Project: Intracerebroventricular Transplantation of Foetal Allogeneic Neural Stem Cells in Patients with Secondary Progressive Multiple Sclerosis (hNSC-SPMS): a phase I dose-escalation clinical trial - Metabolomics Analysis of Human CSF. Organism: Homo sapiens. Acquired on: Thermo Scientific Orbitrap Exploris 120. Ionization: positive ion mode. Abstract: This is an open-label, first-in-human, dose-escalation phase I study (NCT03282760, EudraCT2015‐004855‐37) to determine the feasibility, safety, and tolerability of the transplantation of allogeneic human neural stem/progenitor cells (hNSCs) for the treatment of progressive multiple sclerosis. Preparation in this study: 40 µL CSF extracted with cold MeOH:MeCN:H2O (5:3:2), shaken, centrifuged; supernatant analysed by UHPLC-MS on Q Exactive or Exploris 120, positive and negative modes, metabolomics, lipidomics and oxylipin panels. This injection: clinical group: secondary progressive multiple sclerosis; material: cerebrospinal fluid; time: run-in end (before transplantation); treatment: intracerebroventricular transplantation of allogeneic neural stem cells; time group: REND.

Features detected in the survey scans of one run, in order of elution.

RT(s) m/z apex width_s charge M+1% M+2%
4 295.8831 5.5e4 6 - - -
4 318.9074 5.5e4 2 - - -
4 95.0857 5.4e4 32 - - -
4 154.9669 2.9e5 5 - - -
4 119.0294 2.0e5 3 - - -
4 374.0976 7.3e4 35 - - -
4 365.1935 6.1e4 8 - - -
5 115.9642 2.7e5 4 - - -
5 143.9590 1.7e5 4 - - -
5 98.0162 1.3e5 4 - - -
5 158.9729 5.9e4 2 - - -
5 286.8920 7.1e4 5 - - -
5 170.4879 9.0e4 5 - - -
5 114.5258 5.8e4 2 - - -
6 119.0294 1.5e5 2 - - -
6 87.5057 1.0e5 2 - - -
6 181.9957 8.3e4 2 - - -
6 101.0115 9.8e4 3 - - -
6 224.9885 6.4e4 8 - - -
7 101.0117 9.3e4 2 - - -
7 165.9829 9.3e4 15 - - -
7 313.2374 5.3e4 31 - - -
7 90.5072 6.5e5 1 - - -
7 171.1015 6.1e4 7 - - -
8 184.9855 5.8e5 7 - - -
8 143.9590 1.1e5 3 - - -
9 107.0199 2.1e5 3 - - -
9 98.0162 1.1e5 2 - - -
9 172.1332 6.0e4 28 - - -
9 90.5075 5.5e5 1 - - -
9 101.0117 8.8e4 2 - - -
9 181.9958 6.0e4 2 - - -
10 392.0907 5.1e4 1 - - -
10 90.5070 5.9e5 1 - - -
10 611.1686 5.2e4 25 - - -
12 118.0864 7.7e5 13 - - -
12 68.9935 6.4e5 3 - - -
12 113.0295 6.8e4 10 - - -
12 181.9959 6.1e4 2 - - -
13 159.9648 6.1e4 2 - - -
13 115.9642 2.2e5 12 - - -
13 154.0443 5.9e4 25 - - -
13 90.5071 5.7e5 2 - - -
14 119.0295 1.1e5 2 - - -
14 143.9589 9.8e4 3 - - -
14 508.1887 7.2e4 29 - - -
14 91.0087 5.8e4 6 - - -
15 101.0118 1.1e5 7 - - -
15 87.5058 6.8e4 4 - - -
15 98.0162 8.7e4 5 - - -
15 162.9981 5.9e4 31 - - -
15 78.5000 5.4e4 4 - - -
15 173.1172 5.4e4 33 - - -
16 130.0500 5.2e4 28 - - -
16 68.9935 6.1e5 4 - - -
16 184.9855 4.1e5 4 - - -
16 102.5088 5.2e4 4 - - -
17 119.0294 1.3e5 3 - - -
17 71.0290 6.0e4 7 - - -
19 68.9935 6.1e5 3 - - -
19 88.0758 5.6e4 33 - - -
19 119.0295 1.1e5 3 - - -
19 143.9590 8.6e4 3 - - -
20 184.9855 4.1e5 6 - - -
20 90.5071 5.2e5 5 - - -
20 159.9649 7.9e4 20 - - -
20 249.5929 5.2e4 8 - - -
20 98.0162 9.9e4 5 - - -
21 149.9559 7.4e4 9 - - -
21 101.0600 6.8e4 6 - - -
21 119.0294 1.1e5 4 - - -
22 303.8838 6.4e4 14 - - -
22 115.9642 1.7e5 5 - - -
22 113.0711 5.3e4 31 - - -
22 78.5002 5.1e4 4 - - -
22 111.5302 6.4e4 16 - - -
23 68.9935 5.9e5 12 - - -
23 87.5056 6.3e4 5 - - -
23 88.0043 6.4e4 7 - - -
24 118.0864 7.9e5 16 - - -
24 99.5149 7.8e4 2 - - -
24 102.1279 1.2e5 30 - - -
24 90.5071 4.5e5 3 - - -
24 119.0294 1.2e5 2 - - -
24 113.0295 5.6e4 6 - - -
25 476.3220 1.1e5 25 - - -
25 71.0290 5.7e4 6 - - -
25 87.5058 7.4e4 2 - - -
26 98.0162 8.6e4 4 - - -
26 143.9590 1.0e5 6 - - -
26 101.0599 6.2e4 2 - - -
26 115.9642 1.6e5 6 - - -
26 73.5319 9.4e4 3 - - -
27 184.9855 3.9e5 3 - - -
27 119.0295 1.2e5 5 - - -
27 113.0294 5.9e4 1 - - -
27 340.2847 5.2e4 28 - - -
28 143.9589 9.2e4 2 - - -
28 355.2844 5.8e4 31 - - -
29 90.5071 4.6e5 2 - - -
29 171.1016 5.1e4 6 - - -
29 75.0998 5.2e4 19 - - -
31 184.9855 4.1e5 9 - - -
31 101.0599 5.6e4 3 - - -
31 112.5195 5.8e4 2 - - -
32 99.5145 7.5e4 2 - - -
32 113.0295 6.6e4 4 - - -
32 100.0141 2.1e5 11 - - -
32 143.9589 8.2e4 4 - - -
32 656.2266 5.2e4 28 - - -
33 98.0159 6.0e4 1 - - -
33 87.5058 6.4e4 4 - - -
34 115.9643 1.7e5 4 - - -
34 98.0160 9.0e4 2 - - -
34 119.0857 5.2e5 20 - - -
34 90.5071 4.3e5 2 - - -
34 187.1263 6.1e4 4 - - -
34 119.0295 9.8e4 5 - - -
34 186.9926 5.3e4 15 - - -
34 125.5356 5.2e4 10 - - -
34 255.1955 5.1e4 30 - - -
34 68.9935 6.4e5 2 - - -
34 107.0199 2.2e5 26 - - -
34 78.5004 6.4e4 5 - - -
35 91.0270 1.7e5 1 - - -
35 167.0126 4.1e5 1 - - -
36 129.0197 7.4e5 1 - - -
36 91.0277 6.8e5 2 - - -
36 134.9890 2.2e5 2 - - -
36 248.9005 1.5e5 1 - - -
36 273.9496 8.0e5 2 - - -
36 103.0533 7.9e5 1 - - -
36 82.0395 4.9e5 2 - - -
36 296.9656 4.7e5 2 - - -
36 110.5417 4.6e5 2 - - -
36 98.0346 3.8e5 2 - - -
36 103.5426 3.5e5 2 - - -
36 104.5417 3.4e5 1 - - -
36 107.0398 3.3e5 2 - - -
36 97.0533 3.2e5 2 - - -
36 284.0215 3.1e5 2 - - -
36 92.5225 3.0e5 1 - - -
36 216.9506 2.9e5 2 - - -
36 140.0277 2.7e5 2 - - -
36 271.9165 2.6e5 2 - - -
36 119.0141 2.5e5 2 - - -
36 70.5142 2.0e5 1 - - -
36 232.9230 1.9e5 2 - - -
36 84.0114 1.8e5 2 - - -
36 92.5405 1.8e5 2 - - -
36 250.9605 1.6e5 2 - - -
36 93.0337 1.4e5 2 - - -
36 177.0509 1.3e5 2 - - -
36 124.0245 1.2e5 2 - - -
36 146.4968 1.2e5 2 - - -
36 120.0129 1.2e5 2 - - -
36 90.0284 1.2e5 1 - - -
36 275.9470 1.1e5 2 - - -
36 173.0294 9.3e4 2 - - -
36 198.9400 8.5e4 1 - - -
36 139.5273 6.1e5 2 - - -
36 99.5314 5.9e5 2 - - -
36 97.5517 5.8e5 2 - - -
36 71.5307 5.0e5 2 - - -
36 257.9772 4.5e5 2 - - -
36 84.9598 3.7e5 2 - - -
36 88.0232 3.2e5 2 - - -
36 97.0545 2.9e5 2 - - -
36 99.0337 2.7e5 2 - - -
36 309.9746 2.6e5 2 - - -
36 172.0454 2.4e5 2 - - -
36 423.9552 2.3e5 2 - - -
36 82.0223 2.1e5 2 - - -
36 103.5482 2.1e5 2 - - -
36 84.0116 2.0e5 2 - - -
36 219.9844 2.0e5 3 - - -
36 400.9390 1.8e5 2 - - -
36 143.0484 1.8e5 2 - - -
36 245.9948 1.8e5 2 - - -
36 140.5261 1.7e5 2 - - -
36 136.0081 1.6e5 2 - - -
36 471.2077 1.5e5 2 - - -
36 318.9084 1.3e5 2 - - -
36 130.5220 1.3e5 2 - - -
36 341.9245 1.3e5 2 - - -
36 232.1727 1.3e5 2 - - -
36 424.9561 1.2e5 2 - - -
36 122.5371 1.2e5 2 - - -
36 288.0235 1.1e5 2 - - -
36 97.9916 1.1e5 2 - - -
36 231.0352 9.4e4 2 - - -
36 105.0423 9.1e4 1 - - -
36 98.5351 8.8e4 2 - - -
36 221.6179 8.7e4 2 - - -
36 79.5197 8.5e4 2 - - -
36 184.0454 8.2e4 2 - - -
36 155.5022 7.7e4 2 - - -
36 141.0510 8.6e5 2 - - -
36 218.9836 7.3e5 2 - - -
36 103.0540 6.3e5 2 - - -
36 165.0509 4.6e5 2 - - -
36 95.5458 4.0e5 2 - - -
36 280.0630 3.5e5 2 2 53 -
36 261.0054 3.2e5 2 1 24 23
36 286.0259 3.1e5 2 - - -
36 218.1570 3.1e5 2 - - -
36 118.0351 3.0e5 2 - - -
36 156.0506 2.9e5 2 - - -
36 286.9586 2.9e5 2 - - -
36 147.0251 2.5e5 2 - - -
36 109.5607 2.3e5 2 - - -
36 317.5725 2.3e5 2 - - -
36 220.9812 2.3e5 2 - - -
36 243.0536 2.0e5 3 - - -
36 182.9625 2.0e5 2 - - -
36 177.0244 1.9e5 2 - - -
36 87.5343 1.8e5 2 - - -
36 80.0345 1.7e5 4 - - -
36 128.5198 1.7e5 2 - - -
36 260.0102 1.6e5 2 - - -
36 103.0505 1.6e5 2 - - -
36 90.0454 1.6e5 2 - - -
36 92.5414 1.5e5 3 - - -
36 170.0298 1.4e5 2 - - -
36 134.0450 1.4e5 3 - - -
36 234.9612 1.4e5 2 - - -
36 268.9480 1.3e5 2 - - -
36 80.5320 1.3e5 2 - - -
36 244.0525 1.2e5 2 - - -
36 402.9365 1.2e5 2 - - -
36 201.9737 1.1e5 1 - - -
36 284.0801 1.1e5 2 - - -
36 193.0458 1.0e5 2 - - -
36 90.0551 9.0e4 1 - - -
36 140.0557 8.9e4 2 - - -
36 239.0164 8.6e4 2 - - -
36 159.0138 8.5e4 2 - - -
36 172.0386 8.5e4 2 - - -
36 112.0558 7.7e4 2 - - -
36 354.0817 7.6e4 2 - - -
36 240.9528 7.6e4 2 - - -
36 207.9856 7.1e4 3 - - -
36 216.0004 6.9e4 2 - - -
37 168.0506 6.0e5 2 1 15 25
37 170.0411 5.2e5 2 - - -
37 75.0322 3.0e5 2 - - -
37 242.6233 2.8e5 2 - - -
37 142.0350 2.6e5 2 - - -
37 195.0615 2.4e5 2 - - -
37 233.6179 2.2e5 2 - - -
37 84.0345 1.9e5 3 - - -
37 141.0271 1.9e5 1 - - -
37 156.0141 1.7e5 2 - - -
37 253.9436 1.5e5 2 - - -
37 174.0248 1.4e5 1 - - -
37 270.0310 1.3e5 2 - - -
37 161.0295 1.3e5 2 - - -
37 164.0668 1.3e5 2 - - -
37 86.0437 1.2e5 2 - - -
37 206.6491 1.1e5 2 - - -
37 284.5805 1.1e5 2 - - -
37 86.9927 1.1e5 2 - - -
37 355.9800 1.1e5 2 - - -
37 104.0534 1.1e5 1 - - -
37 113.0398 1.0e5 2 - - -
37 262.9336 9.4e4 2 - - -
37 401.9401 8.9e4 2 - - -
37 192.0617 7.8e4 2 - - -
37 399.2593 7.6e4 2 - - -
37 103.5517 9.1e5 2 - - -
37 244.9468 3.1e5 2 - - -
37 244.9978 2.4e5 2 - - -
37 317.0725 2.4e5 2 - - -
37 103.5608 2.3e5 2 - - -
37 282.0309 2.2e5 2 1 27 -
37 93.0389 2.2e5 3 - - -
37 281.0618 2.2e5 2 2 31 -
37 425.9524 1.9e5 2 - - -
37 76.0394 1.7e5 2 - - -
37 78.0370 1.6e5 3 - - -
37 288.9560 1.3e5 2 - - -
37 99.0443 1.2e5 2 - - -
37 202.9707 1.0e5 2 - - -
37 87.0806 2.9e5 2 - - -
37 112.5553 2.0e5 1 - - -
37 121.0685 1.7e5 1 - - -
37 130.0863 2.2e5 2 - - -
37 133.0972 1.3e5 1 - - -
37 287.9592 1.2e5 2 - - -
37 304.9690 1.1e5 2 - - -
38 291.9765 4.7e5 1 1 24 27
38 404.9229 4.7e5 1 - - -
38 472.9105 3.8e5 1 1 36 -
38 250.9499 3.3e5 1 - - -
38 540.8980 2.8e5 1 - - -
38 542.8956 1.2e5 1 - - -
38 350.8873 1.1e5 1 - - -
38 608.8858 2.7e5 1 - - -
38 177.9961 2.7e5 2 - - -
38 160.1808 2.5e5 4 - - -
38 426.9175 2.1e5 2 - - -
38 358.9298 1.8e5 2 - - -
38 931.8259 1.5e5 1 - - -
38 494.9050 1.5e5 1 - - -
38 316.9706 1.3e5 1 - - -
38 252.9475 1.1e5 1 - - -
38 290.9425 1.1e5 1 - - -
38 874.8353 1.0e5 1 - - -
38 218.9726 9.9e4 1 - - -
38 590.8874 7.7e5 2 1 36 29
38 850.8378 4.6e5 2 2 63 -
38 714.8631 4.2e5 2 1 57 -
38 304.8944 3.3e5 2 - - -
38 885.3327 2.7e5 1 - - -
38 727.8637 2.6e5 1 1 73 -
38 863.8384 2.1e5 2 1 44 -
38 806.3486 1.8e5 2 2 63 -
38 372.8819 1.8e5 2 - - -
38 660.8724 1.8e5 2 - - -
38 796.8490 1.6e5 1 - - -
38 630.8798 1.1e5 1 - - -
38 908.3290 9.3e4 1 - - -
39 918.8253 3.9e5 2 1 40 -
39 381.2977 3.3e5 4 - - -
39 817.3453 2.8e5 1 - - -
39 783.3516 2.5e5 1 2 90 -
39 334.9151 2.4e5 1 - - -
39 711.8527 2.4e5 1 - - -
39 646.8757 2.4e5 1 - - -
39 756.8446 2.4e5 1 - - -
39 589.8854 2.3e5 1 - - -
39 919.3271 2.1e5 1 2 76 -
39 749.3578 2.1e5 1 1 60 -
39 606.8654 2.0e5 1 - - -
39 88.0232 1.8e5 2 - - -
39 674.8522 1.7e5 1 - - -
39 470.8902 1.7e5 2 - - -
39 170.0924 1.5e5 2 - - -
39 266.9275 1.4e5 1 - - -
39 508.8570 1.4e5 2 - - -
39 814.8411 8.4e4 2 - - -
39 952.8192 8.6e5 1 1 38 19
39 293.2087 7.4e5 4 1 17 -
39 692.3679 6.7e5 1 2 66 -
39 356.9099 5.9e5 2 - - -
39 733.8483 5.7e5 1 - - -
39 782.8505 5.5e5 2 1 41 -
39 764.8332 4.4e5 1 - - -
39 205.9578 4.3e5 2 - - -
39 903.8170 3.4e5 1 - - -
39 930.3244 3.3e5 1 2 140 -
39 964.3179 3.3e5 1 - - -
39 900.8080 2.9e5 1 - - -
39 327.0516 2.2e5 2 - - -
39 440.8695 2.2e5 2 - - -
39 681.3705 2.1e5 1 - - -
39 149.0185 2.0e5 3 - - -
39 858.8254 1.9e5 1 - - -
39 790.8385 1.9e5 1 - - -
39 538.8772 1.8e5 1 - - -
39 700.3559 1.7e5 1 - - -
39 298.1873 1.6e5 2 - - -
39 953.3196 1.6e5 1 - - -
39 203.2230 1.6e5 2 - - -
39 742.8394 1.6e5 1 - - -
39 277.2138 1.3e5 3 - - -
39 810.8267 1.3e5 1 - - -
39 772.3544 1.3e5 1 - - -
39 193.1311 1.2e5 2 - - -
39 942.3230 1.0e5 1 - - -
39 859.3265 9.7e4 1 - - -
39 122.0578 9.5e4 1 - - -
39 514.8754 8.9e5 1 - - -
39 805.3467 8.6e5 1 - - -
39 839.3404 8.4e5 1 1 16 -
39 963.8163 7.7e5 1 - - -
39 623.8793 7.7e5 1 2 51 -
39 635.3779 7.4e5 1 - - -
39 699.8547 7.3e5 1 - - -
39 424.8972 7.3e5 2 - - -
39 760.3552 6.9e5 1 2 53 -
39 828.3428 6.7e5 1 2 62 -
39 812.8318 6.7e5 1 - - -
39 492.8844 6.6e5 1 - - -
39 869.8231 6.5e5 1 1 16 -
39 560.8717 6.2e5 1 - - -
39 873.3340 6.2e5 1 2 59 -
39 310.9129 6.2e5 1 - - -
39 582.8630 6.2e5 1 - - -
39 650.8505 6.1e5 1 - - -
39 767.8417 5.8e5 1 - - -
39 862.3363 5.2e5 1 2 99 -
39 628.8592 5.2e5 1 - - -
39 696.8463 4.9e5 2 - - -
39 801.8355 4.9e5 1 - - -
39 907.3280 4.9e5 1 - - -
39 365.1935 4.7e5 5 - - -
39 896.3303 4.4e5 1 2 99 -
39 846.8260 4.4e5 1 - - -
39 658.3741 4.3e5 1 - - -
